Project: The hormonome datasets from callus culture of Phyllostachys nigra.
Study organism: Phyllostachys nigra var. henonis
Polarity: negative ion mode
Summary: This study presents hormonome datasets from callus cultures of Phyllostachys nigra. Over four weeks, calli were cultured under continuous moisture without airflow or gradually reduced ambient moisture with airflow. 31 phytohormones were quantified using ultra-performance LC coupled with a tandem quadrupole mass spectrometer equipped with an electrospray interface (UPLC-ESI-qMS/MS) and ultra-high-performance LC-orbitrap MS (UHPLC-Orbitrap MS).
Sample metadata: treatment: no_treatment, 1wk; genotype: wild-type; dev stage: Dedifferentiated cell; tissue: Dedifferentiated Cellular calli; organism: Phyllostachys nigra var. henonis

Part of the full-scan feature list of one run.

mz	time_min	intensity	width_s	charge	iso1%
289.152	6.06	2.1e3	2	-	-
291.073	6.10	3.0e3	8	-	-
289.112	6.13	1.8e3	6	-	-
291.091	6.15	9.7e4	4	-	-
291.181	6.16	7.0e4	4	-	-
289.166	6.17	1.1e6	3	-	-
291.172	6.17	1.7e4	3	-	-
289.057	6.26	1.2e3	3	-	-
291.160	6.28	1.7e3	6	-	-
291.072	6.29	2.6e3	6	-	-
291.051	6.32	2.7e3	2	-	-
291.196	6.32	2.5e3	19	-	-
291.129	6.34	8.0e3	9	-	-
289.113	6.38	6.7e4	4	-	-
289.093	6.38	2.5e4	12	-	-
290.988	6.38	1.7e3	4	-	-
291.181	6.42	5.7e4	8	-	-
289.084	6.44	4.4e3	11	-	-
289.120	6.45	1.7e4	5	-	-
291.091	6.47	4.7e5	4	-	-
291.145	6.47	6.5e4	9	-	-
289.166	6.47	9.6e5	7	-	-
289.130	6.49	2.0e5	4	-	-
289.104	6.56	7.2e3	5	-	-
291.124	6.58	1.8e3	7	-	-
291.064	6.62	3.4e3	7	-	-
289.166	6.64	7.4e5	6	-	-
291.171	6.64	1.2e4	4	-	-
291.052	6.67	1.7e3	7	-	-
289.093	6.69	2.6e4	8	-	-
289.130	6.70	2.0e5	6	-	-
291.181	6.70	5.6e4	10	-	-
291.091	6.70	4.7e4	12	-	-
291.008	6.75	1.4e3	3	-	-
291.052	6.76	1.0e3	2	-	-
289.149	6.78	2.7e3	3	-	-
289.049	6.78	1.5e3	4	-	-
290.988	6.79	2.2e3	27	-	-
291.126	6.79	1.1e3	3	-	-
291.196	6.84	2.1e3	17	-	-
289.130	6.89	2.5e5	5	-	-
291.096	6.89	8.9e5	4	-	-
289.152	6.92	3.5e3	6	-	-
289.183	6.93	4.9e3	6	-	-
289.179	6.93	4.2e3	6	-	-
291.145	6.96	1.8e5	5	-	-
289.104	6.96	1.3e4	5	-	-
289.031	7.02	1.6e3	7	-	-
291.072	7.07	4.4e3	14	-	-
289.166	7.07	1.0e6	7	-	-
291.171	7.07	1.8e4	6	-	-
291.136	7.08	8.1e3	10	-	-
291.123	7.09	2.5e3	3	-	-
289.092	7.11	5.5e5	5	-	-
291.109	7.12	3.4e4	9	-	-
291.091	7.19	9.4e4	8	-	-
289.084	7.20	1.6e4	6	-	-
291.181	7.22	6.1e4	17	-	-
291.145	7.23	2.8e5	5	-	-
289.012	7.24	7.3e3	16	-	-
289.113	7.24	1.9e3	2	-	-
289.166	7.27	1.8e6	5	-	-
291.171	7.27	2.8e4	5	-	-
291.136	7.29	6.8e3	10	-	-
291.099	7.30	2.4e4	11	-	-
289.062	7.30	2.5e4	28	-	-
291.196	7.33	1.3e3	2	-	-
289.068	7.34	1.1e4	4	-	-
289.083	7.36	2.1e4	5	-	-
291.091	7.36	9.0e4	5	-	-
289.120	7.39	1.3e4	4	-	-
291.196	7.41	1.8e3	6	-	-
291.124	7.44	2.0e3	3	-	-
291.073	7.49	1.9e3	5	-	-
140.986	7.53	1.2e4	2	-	-
137.044	7.54	1.6e4	5	-	-
141.017	7.54	2.2e4	3	-	-
137.052	7.55	4.0e3	5	-	-
137.049	7.56	4.4e3	4	-	-
137.061	7.56	2.4e3	18	-	-
137.036	7.57	2.3e3	5	-	-
141.056	7.58	2.0e4	11	-	-
141.092	7.58	1.3e4	6	-	-
140.986	7.60	3.6e4	4	-	-
136.991	7.61	2.2e3	10	-	-
137.036	7.63	2.9e3	4	-	-
141.019	7.63	1.8e4	68	-	-
141.017	7.64	4.6e4	69	-	-
137.004	7.66	1.7e3	41	-	-
137.020	7.67	8.9e3	5	-	-
137.036	7.68	3.2e3	17	-	-
141.023	7.74	7.2e2	3	-	-
136.999	7.77	1.2e3	16	-	-
141.056	7.80	1.3e4	3	-	-
136.991	7.80	1.7e3	15	-	-
137.020	7.82	2.1e3	2	-	-
141.050	7.85	1.6e4	7	-	-
140.986	7.87	4.1e4	10	-	-
137.061	7.88	3.4e3	6	-	-
137.044	7.94	2.1e3	8	-	-
137.036	7.95	3.2e3	8	-	-
136.974	7.96	3.0e3	5	-	-
140.986	7.97	4.0e4	2	-	-
140.986	7.99	4.0e4	7	-	-
137.061	8.03	5.2e3	5	-	-
141.050	8.04	6.3e5	6	-	-
141.066	8.07	1.2e3	5	-	-
141.034	8.07	6.1e2	2	-	-
137.018	8.08	1.2e3	5	-	-
141.031	8.09	5.0e3	37	-	-
137.024	8.13	2.2e5	14	-	-
140.986	8.16	4.1e4	4	-	-
141.092	8.18	1.6e4	15	-	-
140.986	8.19	4.4e4	2	-	-
137.061	8.24	3.4e3	5	-	-
137.097	8.26	1.4e3	8	-	-
137.036	8.31	2.7e3	16	-	-
136.991	8.40	1.9e3	8	-	-
141.056	8.40	2.3e4	7	-	-
140.986	8.43	4.2e4	11	-	-
137.052	8.49	1.8e3	4	-	-
137.049	8.49	1.5e3	6	-	-
137.036	8.50	2.6e3	9	-	-
140.986	8.51	4.4e4	3	-	-
137.004	8.52	1.4e3	9	-	-
136.999	8.53	1.4e3	13	-	-
140.986	8.55	4.6e4	8	-	-
137.097	8.58	7.1e2	3	-	-
141.067	8.60	7.2e2	2	-	-
141.092	8.63	1.9e4	6	-	-
137.036	8.64	2.8e3	8	-	-
141.050	8.68	4.6e3	2	-	-
347.161	8.73	6.6e4	3	-	-
347.118	8.74	2.4e4	4	-	-
347.089	8.74	1.2e4	6	-	-
347.078	8.78	2.3e3	2	-	-
347.147	8.79	1.5e4	4	-	-
349.105	8.81	1.8e4	7	-	-
349.224	8.82	3.2e4	9	-	-
349.115	8.82	1.3e4	10	-	-
349.177	8.85	3.3e4	4	-	-
349.133	8.85	4.9e3	13	-	-
347.162	8.86	5.1e4	4	-	-
349.151	8.88	3.0e5	6	-	-
347.135	8.88	3.2e4	16	-	-
347.146	8.91	2.2e3	3	-	-
347.078	8.95	3.8e3	10	-	-
347.198	8.96	1.8e3	4	-	-
347.190	9.04	1.4e4	4	-	-
349.163	9.06	2.1e6	4	-	-
346.995	9.08	9.0e4	47	-	-
347.227	9.09	5.1e3	4	-	-
349.223	9.10	5.7e4	6	-	-
347.199	9.10	2.2e3	2	-	-
347.117	9.11	6.2e3	5	-	-
347.099	9.11	4.5e3	11	-	-
349.070	9.13	1.5e3	3	-	-
347.172	9.15	1.7e5	11	-	-
347.079	9.20	1.9e3	9	-	-
349.094	9.22	5.4e5	4	-	-
349.187	9.24	2.7e5	11	-	-
347.145	9.26	2.1e3	4	-	-
346.961	9.29	5.7e3	6	-	-
347.079	9.30	2.1e3	2	-	-
347.198	9.34	5.6e3	5	-	-
347.145	9.35	2.7e3	3	-	-
349.163	9.38	5.9e3	4	-	-
349.132	9.38	5.4e3	25	-	-
349.070	9.38	1.9e3	2	-	-
347.126	9.41	1.5e5	6	-	-
349.178	9.42	4.9e3	10	-	-
347.135	9.42	5.7e5	4	-	-
349.141	9.43	2.6e4	6	-	-
347.226	9.47	6.5e3	10	-	-
349.115	9.48	6.7e3	16	-	-
349.214	9.48	1.7e3	8	-	-
179.108	9.53	1.5e3	12	-	-
174.122	9.55	7.0e2	3	-	-
179.030	9.56	7.3e2	3	-	-
174.056	9.57	2.4e3	5	-	-
179.083	9.58	1.7e3	6	-	-
174.049	9.65	1.1e3	8	-	-
174.122	9.65	1.1e3	4	-	-
179.088	9.65	7.3e4	5	-	-
179.014	9.69	2.4e4	86	-	-
179.119	9.71	7.1e3	5	-	-
179.066	9.72	1.0e3	4	-	-
179.091	9.75	7.3e2	4	-	-
174.049	9.77	1.4e3	2	-	-
179.108	9.79	1.2e3	14	-	-
174.020	9.80	1.7e3	22	-	-
179.083	9.82	9.2e2	3	-	-
174.085	9.84	1.2e5	5	-	-
174.049	9.88	1.3e3	11	-	-
174.122	9.89	9.7e3	5	-	-
173.995	9.92	6.6e2	3	-	-
174.097	9.93	2.5e3	6	-	-
173.995	9.96	7.1e2	2	-	-
179.083	9.98	8.9e2	2	-	-
173.995	10.07	1.0e3	3	-	-
